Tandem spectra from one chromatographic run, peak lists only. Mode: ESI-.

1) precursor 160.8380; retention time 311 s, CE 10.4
127.855 ... 9
133.024 ... 9
145.853 ... 3
160.837 ... 100

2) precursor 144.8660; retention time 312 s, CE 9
102.026 ... 84
124.996 ... 27
144.863 ... 100

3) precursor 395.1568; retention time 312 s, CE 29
125.016 ... 73
184.994 ... 67
196.993 ... 76
210.157 ... 68
211.000 ... 74
222.992 ... 86
264.971 ... 80
268.967 ... 67
270.929 ... 74
273.187 ... 71
316.981 ... 91
329.170 ... 87
339.070 ... 83
355.159 ... 100

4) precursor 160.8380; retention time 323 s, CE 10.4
116.904 ... 100
118.027 ... 22
142.982 ... 58

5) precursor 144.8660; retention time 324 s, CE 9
104.994 ... 100

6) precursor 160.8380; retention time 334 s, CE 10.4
100.910 ... 16
115.998 ... 24
116.925 ... 9
117.046 ... 23
118.028 ... 43
142.987 ... 8
160.837 ... 100

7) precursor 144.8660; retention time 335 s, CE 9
100.938 ... 11
144.867 ... 100

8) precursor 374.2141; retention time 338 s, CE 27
109.061 ... 71
112.983 ... 100
130.972 ... 52
160.837 ... 81
161.033 ... 59
162.977 ... 65
166.997 ... 68
180.985 ... 77
240.983 ... 57
264.985 ... 58
279.986 ... 54
288.991 ... 65
292.975 ... 53
328.938 ... 63

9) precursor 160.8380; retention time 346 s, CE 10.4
116.930 ... 13
117.015 ... 2
140.994 ... 4
143.858 ... 9
146.995 ... 9
160.837 ... 100

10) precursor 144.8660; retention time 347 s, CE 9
102.020 ... 55
103.995 ... 64
144.867 ... 100

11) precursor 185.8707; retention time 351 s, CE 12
100.907 ... 14
104.991 ... 12
116.041 ... 13
116.981 ... 15
141.845 ... 14
141.866 ... 83
142.914 ... 29
143.066 ... 24
143.838 ... 24
143.863 ... 100
149.895 ... 48
151.890 ... 46
168.854 ... 12
170.867 ... 12

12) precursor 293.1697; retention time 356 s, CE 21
136.086 ... 74
140.992 ... 13
192.110 ... 27
193.121 ... 29
193.155 ... 100
194.159 ... 44
202.981 ... 14
221.135 ... 15
228.928 ... 17
228.986 ... 15
230.976 ... 14
252.982 ... 11
254.975 ... 15
266.977 ... 12

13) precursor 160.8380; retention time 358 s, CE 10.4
118.895 ... 11
118.982 ... 28
142.921 ... 18
142.999 ... 2
143.863 ... 4
160.837 ... 100

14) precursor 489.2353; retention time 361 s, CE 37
100.055 ... 10
112.982 ... 11
116.973 ... 5
120.010 ... 8
131.042 ... 9
133.039 ... 13
143.041 ... 100
144.045 ... 8
149.056 ... 10
160.838 ... 5
177.029 ... 65
179.965 ... 6
243.009 ... 5
276.981 ... 5

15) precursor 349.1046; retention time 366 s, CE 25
145.061 ... 8
146.060 ... 8
152.997 ... 6
204.969 ... 5
208.007 ... 6
232.986 ... 5
254.962 ... 5
269.148 ... 100
270.154 ... 31
271.163 ... 26
272.117 ... 6
310.971 ... 6
331.172 ... 5
349.107 ... 57

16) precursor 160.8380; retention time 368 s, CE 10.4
116.913 ... 27
116.924 ... 17
117.914 ... 7
118.016 ... 4
143.863 ... 12
160.838 ... 100

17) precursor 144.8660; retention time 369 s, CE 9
100.928 ... 17
119.028 ... 12
135.405 ... 13
144.867 ... 100

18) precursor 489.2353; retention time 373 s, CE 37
112.979 ... 4
119.989 ... 4
120.007 ... 6
131.041 ... 8
132.040 ... 5
133.022 ... 4
133.040 ... 5
143.041 ... 100
144.043 ... 8
177.029 ... 47
179.028 ... 10
218.995 ... 4
347.193 ... 8
411.019 ... 4

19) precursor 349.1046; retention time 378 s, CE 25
226.989 ... 6
231.008 ... 7
246.989 ... 6
266.983 ... 6
269.149 ... 100
270.154 ... 30
271.165 ... 20
272.124 ... 10
278.979 ... 6
288.953 ... 8
290.978 ... 6
328.982 ... 10
330.978 ... 7
349.105 ... 65

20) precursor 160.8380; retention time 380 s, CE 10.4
142.971 ... 43
143.859 ... 39
145.875 ... 100

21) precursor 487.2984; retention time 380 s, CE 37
113.021 ... 8
120.004 ... 10
131.044 ... 4
143.043 ... 100
144.046 ... 6
149.060 ... 6
170.869 ... 6
172.922 ... 4
173.059 ... 4
177.029 ... 31
178.029 ... 12
282.992 ... 5
347.196 ... 7
370.170 ... 4

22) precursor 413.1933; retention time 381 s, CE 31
113.015 ... 7
142.987 ... 6
168.995 ... 7
184.999 ... 7
185.059 ... 7
211.016 ... 7
226.993 ... 6
244.988 ... 6
250.987 ... 6
288.971 ... 6
290.961 ... 8
334.985 ... 6
355.072 ... 6
413.193 ... 100

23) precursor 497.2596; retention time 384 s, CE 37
113.057 ... 31
226.982 ... 26
274.968 ... 27
285.158 ... 31
285.182 ... 37
286.184 ... 33
290.986 ... 34
313.974 ... 34
316.996 ... 35
345.182 ... 45
386.977 ... 33
395.215 ... 33
413.226 ... 31
413.265 ... 100

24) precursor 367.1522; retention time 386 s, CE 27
162.883 ... 4
184.999 ... 3
249.000 ... 2
270.907 ... 3
272.957 ... 3
276.772 ... 2
289.830 ... 2
300.984 ... 3
304.979 ... 4
328.977 ... 6
331.033 ... 3
348.984 ... 4
350.958 ... 4
367.153 ... 100

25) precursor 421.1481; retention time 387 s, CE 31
108.978 ... 19
112.957 ... 22
191.043 ... 17
241.000 ... 20
246.991 ... 31
278.989 ... 25
285.988 ... 19
292.975 ... 20
294.968 ... 18
298.992 ... 21
300.999 ... 17
340.993 ... 26
367.151 ... 100
402.977 ... 22

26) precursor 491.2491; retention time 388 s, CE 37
101.040 ... 7
105.069 ... 11
112.971 ... 10
142.992 ... 7
143.042 ... 100
144.047 ... 17
145.048 ... 10
149.057 ... 15
153.016 ... 7
162.832 ... 13
172.867 ... 9
347.199 ... 42
348.205 ... 14
367.154 ... 9

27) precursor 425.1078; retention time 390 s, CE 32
130.990 ... 4
192.987 ... 5
214.986 ... 4
252.985 ... 6
264.968 ... 3
278.984 ... 3
290.998 ... 3
342.972 ... 3
367.151 ... 100
368.085 ... 3
368.155 ... 30
369.165 ... 46
370.171 ... 20
404.967 ... 4

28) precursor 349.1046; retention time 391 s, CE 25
127.826 ... 9
145.063 ... 10
171.140 ... 7
266.985 ... 8
269.150 ... 100
270.149 ... 21
271.162 ... 29
272.088 ... 10
273.128 ... 7
274.974 ... 8
281.954 ... 7
328.977 ... 14
332.969 ... 8
349.106 ... 78

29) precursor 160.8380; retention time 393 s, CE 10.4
116.992 ... 26
118.020 ... 26
118.889 ... 15
120.040 ... 23
143.854 ... 9
160.838 ... 100

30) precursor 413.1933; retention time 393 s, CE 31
113.016 ... 7
127.071 ... 6
163.027 ... 6
206.983 ... 7
220.994 ... 8
228.933 ... 6
236.989 ... 8
240.984 ... 7
248.980 ... 6
250.984 ... 9
266.980 ... 7
268.969 ... 6
325.994 ... 8
413.192 ... 100

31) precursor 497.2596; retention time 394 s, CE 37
112.979 ... 27
113.020 ... 60
115.073 ... 37
116.992 ... 26
204.983 ... 35
264.985 ... 26
285.174 ... 44
292.978 ... 26
294.991 ... 29
304.984 ... 30
329.004 ... 31
345.191 ... 49
413.264 ... 100
414.244 ... 34

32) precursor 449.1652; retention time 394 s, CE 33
112.984 ... 81
113.022 ... 79
117.014 ... 60
128.994 ... 65
186.978 ... 64
192.967 ... 57
214.985 ... 100
240.988 ... 60
244.983 ... 55
246.985 ... 54
256.981 ... 68
302.986 ... 57
306.951 ... 70
312.178 ... 72

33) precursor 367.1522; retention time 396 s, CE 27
148.044 ... 3
162.817 ... 2
170.984 ... 7
192.983 ... 3
216.980 ... 2
252.977 ... 2
282.953 ... 6
288.991 ... 3
298.952 ... 3
306.972 ... 3
308.980 ... 3
328.947 ... 2
347.009 ... 2
367.153 ... 100

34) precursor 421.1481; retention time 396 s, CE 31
133.028 ... 24
190.096 ... 24
198.982 ... 23
228.985 ... 25
230.977 ... 32
248.969 ... 25
248.988 ... 24
254.980 ... 26
290.983 ... 29
316.980 ... 23
330.907 ... 23
367.108 ... 34
367.153 ... 100
402.975 ... 23

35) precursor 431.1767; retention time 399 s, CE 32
160.840 ... 64
162.831 ... 45
163.987 ... 39
172.982 ... 37
204.955 ... 47
266.979 ... 51
268.977 ... 51
290.981 ... 60
306.952 ... 41
318.926 ... 43
347.184 ... 56
347.201 ... 100
352.976 ... 58
371.164 ... 36

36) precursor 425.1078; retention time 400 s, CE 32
204.986 ... 3
220.973 ... 3
248.989 ... 3
266.950 ... 2
268.985 ... 3
282.994 ... 2
324.985 ... 3
367.151 ... 64
368.151 ... 17
368.978 ... 3
369.167 ... 100
370.124 ... 5
370.173 ... 27
392.176 ... 3

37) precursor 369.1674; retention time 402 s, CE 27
135.923 ... 1
152.879 ... 1
159.188 ... 1
191.033 ... 1
198.986 ... 1
216.988 ... 1
264.985 ... 1
288.828 ... 1
289.841 ... 1
290.980 ... 1
301.972 ... 2
333.840 ... 1
350.129 ... 1
369.168 ... 100

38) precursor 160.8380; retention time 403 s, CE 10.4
116.918 ... 81
118.027 ... 69
129.863 ... 35
142.990 ... 37
160.837 ... 100

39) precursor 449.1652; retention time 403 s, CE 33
138.004 ... 67
151.106 ... 75
155.001 ... 98
202.979 ... 97
219.021 ... 67
246.960 ... 67
246.993 ... 100
254.947 ... 71
272.992 ... 84
280.992 ... 71
306.971 ... 67
310.948 ... 79
310.988 ... 77
344.989 ... 87

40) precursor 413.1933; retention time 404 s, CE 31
148.995 ... 10
160.833 ... 6
167.984 ... 7
204.985 ... 8
226.994 ... 11
228.985 ... 6
244.972 ... 8
251.991 ... 8
281.012 ... 6
306.971 ... 11
310.966 ... 6
352.972 ... 14
356.973 ... 7
413.193 ... 100

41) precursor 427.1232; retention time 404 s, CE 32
154.993 ... 3
228.981 ... 3
256.979 ... 2
284.989 ... 2
300.981 ... 3
302.978 ... 4
318.976 ... 4
367.153 ... 14
368.150 ... 2
369.106 ... 9
369.167 ... 100
370.170 ... 20
371.160 ... 4
427.123 ... 3

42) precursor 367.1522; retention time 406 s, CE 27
112.976 ... 1
118.895 ... 3
178.978 ... 2
200.990 ... 2
204.028 ... 2
221.104 ... 3
240.938 ... 2
264.990 ... 2
278.975 ... 1
298.988 ... 1
313.797 ... 1
328.972 ... 2
348.938 ... 2
367.154 ... 100

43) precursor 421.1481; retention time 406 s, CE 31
102.995 ... 22
126.987 ... 21
136.982 ... 26
141.027 ... 22
202.991 ... 23
227.938 ... 21
241.000 ... 25
248.991 ... 29
274.999 ... 23
320.978 ... 51
367.081 ... 22
367.154 ... 100
373.975 ... 26
404.967 ... 26

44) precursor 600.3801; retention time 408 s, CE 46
100.924 ... 52
114.063 ... 64
120.006 ... 60
158.981 ... 55
163.984 ... 100
216.950 ... 59
264.974 ... 71
296.795 ... 59
296.975 ... 56
321.013 ... 55
339.212 ... 56
369.166 ... 71
399.977 ... 67
431.842 ... 66

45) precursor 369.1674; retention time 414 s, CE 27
119.978 ... 1
142.887 ... 1
150.072 ... 1
155.812 ... 1
206.974 ... 1
244.974 ... 2
253.978 ... 1
266.978 ... 1
272.984 ... 1
290.986 ... 1
304.978 ... 1
309.991 ... 2
369.168 ... 100

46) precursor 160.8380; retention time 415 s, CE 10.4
116.925 ... 9
118.013 ... 5
118.873 ... 12
120.927 ... 8
140.991 ... 7
143.850 ... 24
160.837 ... 100

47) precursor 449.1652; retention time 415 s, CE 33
190.986 ... 44
196.990 ... 35
203.007 ... 38
206.983 ... 100
214.986 ... 50
264.985 ... 60
276.974 ... 39
284.991 ... 52
294.973 ... 63
302.982 ... 51
331.179 ... 52
344.969 ... 47
355.219 ... 53
366.981 ... 46

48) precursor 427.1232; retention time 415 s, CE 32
135.064 ... 2
228.984 ... 2
300.986 ... 4
302.964 ... 3
326.980 ... 2
340.974 ... 2
367.112 ... 3
367.148 ... 3
368.157 ... 3
369.167 ... 100
370.116 ... 4
370.168 ... 26
371.153 ... 2
371.176 ... 3

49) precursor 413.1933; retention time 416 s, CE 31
112.982 ... 6
170.981 ... 5
194.984 ... 5
240.985 ... 4
268.979 ... 6
280.996 ... 5
284.989 ... 5
290.984 ... 5
328.975 ... 5
334.984 ... 6
354.973 ... 6
354.995 ... 5
394.969 ... 6
413.192 ... 100

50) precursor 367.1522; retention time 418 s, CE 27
124.989 ... 5
151.016 ... 9
157.088 ... 5
162.839 ... 5
168.986 ... 5
170.896 ... 7
180.963 ... 9
259.095 ... 5
276.977 ... 5
326.978 ... 10
332.848 ... 5
348.977 ... 7
348.997 ... 6
367.151 ... 100

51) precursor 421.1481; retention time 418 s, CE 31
123.066 ... 28
162.995 ... 28
216.983 ... 27
228.985 ... 35
240.985 ... 25
264.983 ... 39
278.955 ... 38
278.978 ... 100
279.001 ... 27
299.995 ... 25
316.952 ... 28
318.948 ... 31
351.977 ... 25
367.152 ... 74

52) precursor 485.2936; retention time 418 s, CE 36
170.881 ... 39
198.972 ... 12
240.945 ... 12
266.947 ... 15
302.926 ... 13
302.983 ... 23
323.990 ... 14
325.991 ... 12
369.123 ... 26
369.167 ... 100
370.083 ... 14
370.171 ... 19
382.974 ... 14
392.968 ... 18

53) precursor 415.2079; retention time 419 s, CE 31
124.957 ... 3
146.984 ... 7
162.834 ... 5
171.096 ... 3
228.980 ... 4
252.983 ... 3
254.978 ... 3
266.979 ... 4
272.990 ... 4
302.978 ... 3
328.979 ... 6
334.964 ... 5
376.981 ... 4
415.207 ... 100

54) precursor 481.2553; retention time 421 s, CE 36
112.983 ... 46
172.878 ... 42
208.854 ... 34
250.987 ... 33
279.004 ... 46
283.200 ... 100
290.983 ... 35
316.978 ... 42
316.997 ... 46
340.982 ... 67
342.994 ... 36
367.115 ... 35
367.152 ... 62
369.162 ... 69

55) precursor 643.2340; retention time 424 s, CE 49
123.079 ... 66
143.037 ... 68
144.864 ... 76
172.871 ... 73
176.877 ... 100
177.035 ... 62
181.007 ... 96
201.011 ... 62
230.971 ... 62
235.015 ... 60
237.000 ... 63
262.997 ... 60
359.020 ... 64
374.975 ... 62

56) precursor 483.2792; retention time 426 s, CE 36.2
178.986 ... 19
186.996 ... 21
199.166 ... 38
224.065 ... 23
290.981 ... 29
294.991 ... 21
299.007 ... 35
302.976 ... 77
318.977 ... 34
340.978 ... 32
367.154 ... 41
369.167 ... 100
370.170 ... 23
427.205 ... 29

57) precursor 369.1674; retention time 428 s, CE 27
129.078 ... 1
205.978 ... 1
216.985 ... 1
228.985 ... 1
240.978 ... 2
262.982 ... 1
264.973 ... 1
290.844 ... 1
292.003 ... 1
298.101 ... 1
316.841 ... 1
349.963 ... 1
352.943 ... 1
369.167 ... 100

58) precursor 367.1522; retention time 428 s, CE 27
127.977 ... 9
216.985 ... 8
217.976 ... 10
254.972 ... 7
266.983 ... 12
284.989 ... 9
288.978 ... 7
299.976 ... 6
302.957 ... 7
310.077 ... 6
328.914 ... 5
328.980 ... 10
350.978 ... 6
367.152 ... 100

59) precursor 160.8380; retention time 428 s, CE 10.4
117.918 ... 21
117.940 ... 1
118.019 ... 5
118.891 ... 6
134.987 ... 24
135.019 ... 12
160.839 ... 100

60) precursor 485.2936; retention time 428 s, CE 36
126.869 ... 32
219.001 ... 36
255.977 ... 31
259.016 ... 33
266.976 ... 39
274.985 ... 36
296.057 ... 32
296.987 ... 31
302.920 ... 34
302.979 ... 100
322.989 ... 92
325.005 ... 38
369.169 ... 98
427.207 ... 47

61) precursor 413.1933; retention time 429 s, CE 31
180.209 ... 4
214.954 ... 4
228.986 ... 4
279.991 ... 5
288.985 ... 5
290.982 ... 5
292.992 ... 5
306.976 ... 7
317.208 ... 6
328.967 ... 8
331.219 ... 8
354.997 ... 5
374.007 ... 5
413.194 ... 100

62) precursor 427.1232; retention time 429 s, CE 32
118.990 ... 3
192.986 ... 3
234.994 ... 3
250.987 ... 3
290.980 ... 3
337.976 ... 3
340.978 ... 7
366.975 ... 4
367.144 ... 3
369.167 ... 100
369.213 ... 3
370.121 ... 4
370.166 ... 18
371.166 ... 5

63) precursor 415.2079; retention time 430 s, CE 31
115.071 ... 8
132.984 ... 5
216.986 ... 6
266.979 ... 11
290.982 ... 10
296.924 ... 4
306.973 ... 6
330.994 ... 5
331.224 ... 4
334.988 ... 4
354.986 ... 6
368.972 ... 4
376.979 ... 5
415.208 ... 100

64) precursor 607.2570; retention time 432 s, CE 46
137.020 ... 100
138.030 ... 24
152.043 ... 63
167.068 ... 83
168.072 ... 15
180.999 ... 23
181.010 ... 23
181.990 ... 14
185.070 ... 13
198.045 ... 18
211.054 ... 80
380.169 ... 48
577.201 ... 19
592.234 ... 15

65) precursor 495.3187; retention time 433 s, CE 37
113.020 ... 50
115.063 ... 25
115.073 ... 28
117.016 ... 29
171.004 ... 22
271.224 ... 58
272.227 ... 28
284.977 ... 21
327.229 ... 21
331.218 ... 100
332.221 ... 43
334.974 ... 24
449.322 ... 22
451.325 ... 22

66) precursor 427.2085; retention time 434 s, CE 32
278.978 ... 3
290.980 ... 4
302.975 ... 3
315.189 ... 2
330.014 ... 3
340.977 ... 2
353.153 ... 3
367.151 ... 4
368.966 ... 4
369.167 ... 73
370.147 ... 8
370.172 ... 14
371.169 ... 5
427.208 ... 100

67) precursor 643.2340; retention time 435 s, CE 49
152.037 ... 100
154.992 ... 80
168.070 ... 99
183.009 ... 68
211.059 ... 75
224.993 ... 95
264.939 ... 64
326.954 ... 65
352.950 ... 70
368.926 ... 87
376.926 ... 68
383.015 ... 76
439.996 ... 54
580.967 ... 57

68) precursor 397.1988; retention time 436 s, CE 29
177.014 ... 5
185.880 ... 5
202.988 ... 5
210.997 ... 5
216.989 ... 6
252.977 ... 8
266.974 ... 6
273.038 ... 5
290.978 ... 16
292.980 ... 5
312.984 ... 5
340.973 ... 10
379.989 ... 5
397.198 ... 100

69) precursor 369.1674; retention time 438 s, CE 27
150.980 ... 2
231.068 ... 3
232.975 ... 2
254.977 ... 2
271.956 ... 2
280.978 ... 4
290.979 ... 3
292.980 ... 2
303.000 ... 2
313.009 ... 2
328.978 ... 7
330.971 ... 1
348.959 ... 1
369.167 ... 100

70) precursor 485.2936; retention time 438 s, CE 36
146.974 ... 39
290.971 ... 75
291.985 ... 47
302.940 ... 55
302.990 ... 43
316.959 ... 45
322.987 ... 48
328.956 ... 40
344.950 ... 46
369.167 ... 78
370.170 ... 100
427.149 ... 74
427.177 ... 53
449.286 ... 50

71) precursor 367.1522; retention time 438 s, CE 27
156.984 ... 5
175.052 ... 6
204.970 ... 7
216.984 ... 6
244.967 ... 6
304.966 ... 8
306.934 ... 4
307.000 ... 5
308.986 ... 5
311.013 ... 4
328.921 ... 5
328.978 ... 5
348.988 ... 5
367.152 ... 100

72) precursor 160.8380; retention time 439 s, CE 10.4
107.009 ... 26
116.921 ... 18
142.984 ... 11
149.043 ... 14
160.838 ... 100

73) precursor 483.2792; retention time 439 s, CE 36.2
172.858 ... 31
199.165 ... 100
200.159 ... 37
286.031 ... 32
290.981 ... 37
302.981 ... 34
322.984 ... 71
331.210 ... 31
336.978 ... 36
369.159 ... 94
399.286 ... 76
427.211 ... 57
448.270 ... 52
448.302 ... 53

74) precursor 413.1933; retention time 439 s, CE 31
115.072 ... 15
146.009 ... 5
168.984 ... 7
216.979 ... 5
244.971 ... 5
256.975 ... 4
290.980 ... 5
296.988 ... 7
306.978 ... 8
331.220 ... 20
332.213 ... 5
352.976 ... 5
354.967 ... 6
413.194 ... 100

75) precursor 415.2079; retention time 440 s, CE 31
101.037 ... 6
115.072 ... 13
266.981 ... 6
272.987 ... 6
290.965 ... 6
290.985 ... 16
326.973 ... 6
328.981 ... 7
331.221 ... 36
332.219 ... 10
334.985 ... 6
357.236 ... 6
358.988 ... 7
415.206 ... 100

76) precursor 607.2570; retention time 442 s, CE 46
137.021 ... 60
137.991 ... 11
138.021 ... 12
152.043 ... 57
167.067 ... 100
168.070 ... 11
181.008 ... 32
197.023 ... 21
197.039 ... 14
211.057 ... 98
212.059 ... 15
380.167 ... 20
381.168 ... 15
577.212 ... 16

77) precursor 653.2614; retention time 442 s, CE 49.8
137.021 ... 100
138.015 ... 14
138.028 ... 14
152.043 ... 14
167.067 ... 41
181.009 ... 84
182.018 ... 19
197.039 ... 25
211.057 ... 86
251.115 ... 13
380.171 ... 22
577.180 ... 13
577.210 ... 43
592.239 ... 16

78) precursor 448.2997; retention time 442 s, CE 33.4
115.073 ... 7
167.034 ... 7
222.994 ... 6
264.011 ... 7
282.990 ... 6
284.995 ... 12
322.977 ... 8
328.982 ... 6
331.220 ... 21
344.975 ... 5
383.287 ... 5
386.298 ... 14
410.972 ... 6
448.299 ... 100

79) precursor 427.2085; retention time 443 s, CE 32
101.023 ... 3
164.886 ... 3
207.000 ... 3
240.988 ... 3
284.981 ... 5
290.979 ... 4
304.978 ... 3
350.953 ... 3
367.259 ... 3
369.167 ... 65
370.169 ... 21
371.167 ... 3
386.937 ... 3
427.208 ... 100

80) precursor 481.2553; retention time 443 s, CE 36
113.022 ... 63
115.073 ... 44
116.992 ... 31
199.165 ... 82
256.231 ... 30
266.979 ... 38
272.987 ... 40
283.197 ... 57
290.983 ... 29
318.978 ... 44
331.220 ... 82
399.284 ... 94
400.286 ... 35
448.300 ... 100

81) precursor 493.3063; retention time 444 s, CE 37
113.021 ... 17
115.073 ... 50
168.039 ... 9
224.062 ... 9
271.221 ... 52
272.227 ... 9
301.210 ... 15
329.204 ... 12
331.222 ... 100
332.224 ... 24
350.984 ... 8
399.231 ... 10
399.282 ... 64
400.285 ... 26

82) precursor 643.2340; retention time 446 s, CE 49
112.972 ... 90
148.860 ... 93
161.916 ... 100
166.989 ... 91
211.056 ... 39
237.005 ... 23
245.044 ... 48
288.988 ... 45
314.989 ... 27
336.964 ... 39
387.957 ... 33
447.042 ... 56
476.977 ... 45
593.233 ... 76

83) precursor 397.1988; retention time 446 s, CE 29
116.993 ... 5
121.024 ... 9
143.096 ... 5
216.987 ... 4
231.001 ... 4
248.946 ... 5
254.982 ... 8
270.994 ... 5
292.998 ... 5
303.988 ... 4
314.942 ... 6
340.967 ... 5
356.946 ... 4
397.200 ... 100

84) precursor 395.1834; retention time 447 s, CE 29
204.984 ... 9
208.993 ... 9
264.979 ... 6
278.985 ... 9
290.977 ... 6
314.983 ... 7
316.186 ... 7
316.977 ... 7
328.979 ... 15
334.986 ... 7
354.971 ... 8
356.967 ... 21
374.983 ... 8
395.183 ... 100

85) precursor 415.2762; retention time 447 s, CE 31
115.073 ... 100
228.984 ... 17
231.000 ... 13
240.977 ... 16
266.326 ... 20
266.982 ... 13
290.980 ... 22
328.977 ... 15
331.175 ... 24
331.222 ... 89
332.223 ... 32
378.971 ... 16
396.951 ... 13
415.278 ... 34

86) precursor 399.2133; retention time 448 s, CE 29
252.983 ... 4
266.979 ... 4
282.993 ... 4
290.965 ... 4
290.980 ... 3
303.002 ... 4
316.971 ... 4
338.977 ... 4
340.976 ... 9
360.994 ... 4
378.971 ... 5
380.974 ... 3
382.970 ... 5
399.213 ... 100

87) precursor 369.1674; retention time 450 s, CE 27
113.050 ... 3
118.990 ... 2
136.964 ... 2
192.991 ... 2
208.978 ... 2
228.985 ... 2
229.008 ... 4
245.928 ... 2
250.017 ... 2
288.852 ... 2
302.962 ... 2
328.980 ... 3
330.980 ... 2
369.168 ... 100

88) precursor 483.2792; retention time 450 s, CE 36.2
115.072 ... 70
199.166 ... 100
238.977 ... 47
240.987 ... 34
287.977 ... 35
300.013 ... 45
302.951 ... 38
331.223 ... 78
369.126 ... 48
369.167 ... 69
399.249 ... 35
399.285 ... 47
422.291 ... 36
448.299 ... 91

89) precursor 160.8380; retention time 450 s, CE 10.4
116.925 ... 40
117.917 ... 9
118.027 ... 6
119.009 ... 34
121.005 ... 11
133.020 ... 46
142.989 ... 7
149.054 ... 9
160.839 ... 100

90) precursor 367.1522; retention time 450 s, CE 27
116.994 ... 7
170.886 ... 6
254.980 ... 10
259.981 ... 6
263.011 ... 5
266.978 ... 5
287.162 ... 5
288.982 ... 6
290.981 ... 8
313.143 ... 5
316.975 ... 7
326.981 ... 14
329.983 ... 7
367.152 ... 100

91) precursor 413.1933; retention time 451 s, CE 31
115.073 ... 36
228.986 ... 6
290.975 ... 7
306.972 ... 7
317.207 ... 8
328.979 ... 8
331.161 ... 8
331.222 ... 52
332.228 ... 21
334.975 ... 7
352.958 ... 6
352.977 ... 9
356.971 ... 7
413.193 ... 100

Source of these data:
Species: Homo sapiens
MS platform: Agilent 6550 QTOF
Study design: Case-control metabolomics of follicular fluid from women undergoing IVF, comparing women with unexplained infertility to controls whose male partners had abnormal semen parameters. Samples were analysed by HILIC and reversed-phase LC-MS/MS in positive and negative modes.
Sample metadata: clinical group: unexplained infertility; method: RPLC negative mode; material: follicular fluid; fertility status: UI; sample source: Follicular fluid
Data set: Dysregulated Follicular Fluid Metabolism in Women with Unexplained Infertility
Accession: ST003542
